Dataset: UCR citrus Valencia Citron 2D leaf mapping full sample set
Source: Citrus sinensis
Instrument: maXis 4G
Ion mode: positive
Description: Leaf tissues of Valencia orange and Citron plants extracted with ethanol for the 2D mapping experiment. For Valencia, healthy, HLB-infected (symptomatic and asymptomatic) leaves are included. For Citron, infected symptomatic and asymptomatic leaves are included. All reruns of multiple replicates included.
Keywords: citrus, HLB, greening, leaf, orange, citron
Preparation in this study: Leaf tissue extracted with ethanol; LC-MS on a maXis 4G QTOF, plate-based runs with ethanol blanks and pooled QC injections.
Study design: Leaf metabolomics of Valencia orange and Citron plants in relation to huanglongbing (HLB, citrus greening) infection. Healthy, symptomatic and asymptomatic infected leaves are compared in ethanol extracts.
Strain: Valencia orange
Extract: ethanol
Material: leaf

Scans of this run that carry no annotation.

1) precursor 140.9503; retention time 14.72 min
peak_mz = 140.9513; 113.9609; 90.9462; 98.9759; 112.9566; 118.9432; 130.9726; 128.9471; 126.9330; 116.9730; 99.9273; 131.9476; 98.9500; 118.9686
rel. int. = 100; 10; 8; 6; 6; 6; 5; 5; 5; 5; 4; 4; 4; 4

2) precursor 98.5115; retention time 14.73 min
peak_mz = 87.0042; 96.0087; 97.0086; 88.0046; 77.9972; 86.0021; 92.9868
rel. int. = 100; 66; 35; 14; 6; 3; 2

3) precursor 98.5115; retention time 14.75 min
peak_mz = 87.0037; 96.0087; 97.0094; 77.9992; 86.0055; 90.9484; 88.0039; 78.9970; 94.0288; 92.9443; 89.9419; 86.0243
rel. int. = 100; 55; 29; 20; 11; 5; 5; 3; 3; 2; 2; 2

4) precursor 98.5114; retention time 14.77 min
peak_mz = 87.0035; 96.0086; 97.0079; 77.9990; 86.0070; 88.0068; 91.0252; 78.9978; 90.9820; 81.9651
rel. int. = 100; 70; 18; 15; 10; 5; 4; 3; 2; 2

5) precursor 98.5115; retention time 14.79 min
peak_mz = 87.0036; 96.0090; 97.0102; 88.0229; 88.0068; 77.9980; 86.0064; 85.0237; 81.9364; 79.0151; 94.0139
rel. int. = 100; 82; 16; 8; 8; 6; 6; 3; 3; 2; 2

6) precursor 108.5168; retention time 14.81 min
peak_mz = 87.0032; 96.0082; 86.0063; 106.0348; 97.0285; 95.0092; 99.0151; 99.9465; 77.9957; 105.0104; 98.0126; 97.9514; 94.0112; 88.0222
rel. int. = 100; 65; 19; 17; 10; 10; 8; 8; 7; 6; 6; 5; 4; 3

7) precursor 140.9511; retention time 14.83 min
peak_mz = 140.9510; 118.9399; 113.9641; 98.9756; 90.9475; 84.9593; 106.9401; 130.9646; 88.9206; 129.9787; 97.0288; 118.0336; 119.9488; 100.0220
rel. int. = 100; 18; 18; 10; 9; 9; 8; 7; 7; 7; 6; 5; 5; 5

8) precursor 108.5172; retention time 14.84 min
peak_mz = 87.0041; 96.0097; 97.0291; 86.0054; 106.0331; 80.9325; 97.0102; 77.9950; 90.9470; 89.8595; 81.9963
rel. int. = 100; 46; 21; 19; 17; 7; 6; 5; 5; 3; 2

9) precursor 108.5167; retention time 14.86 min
peak_mz = 87.0040; 96.0079; 86.0049; 106.0317; 95.0106; 77.9980; 99.9461; 90.9427; 96.1049; 99.0152; 75.0061; 97.0240; 97.9493; 82.9945
rel. int. = 100; 60; 22; 14; 13; 12; 12; 8; 5; 4; 4; 4; 4; 3

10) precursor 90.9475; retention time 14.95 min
peak_mz = 87.0031; 77.9981; 90.9480; 86.0051; 88.0251; 82.9992; 85.0068; 83.9997; 88.0043
rel. int. = 100; 23; 18; 6; 5; 4; 3; 3; 3

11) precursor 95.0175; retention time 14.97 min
peak_mz = 87.0037; 89.0026; 88.0031; 77.9990; 79.9983; 93.0040; 82.9951; 86.0048; 77.0005; 88.0208; 90.9473
rel. int. = 100; 15; 10; 9; 8; 7; 5; 5; 5; 3; 3

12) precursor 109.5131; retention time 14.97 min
peak_mz = 87.0039; 96.0087; 97.0098; 99.9487; 86.0064; 77.9999; 99.0140; 82.9955; 81.9353; 88.0044; 90.9465; 105.0148; 100.9476; 76.9978
rel. int. = 100; 19; 14; 12; 12; 9; 9; 8; 6; 6; 5; 5; 4; 4

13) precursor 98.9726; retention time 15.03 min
peak_mz = 87.0033; 96.0084; 88.0035; 97.0076; 77.9989; 86.0000; 81.9367; 95.0101; 83.9448; 82.9966; 88.9531
rel. int. = 100; 19; 18; 9; 8; 6; 5; 5; 4; 4; 4
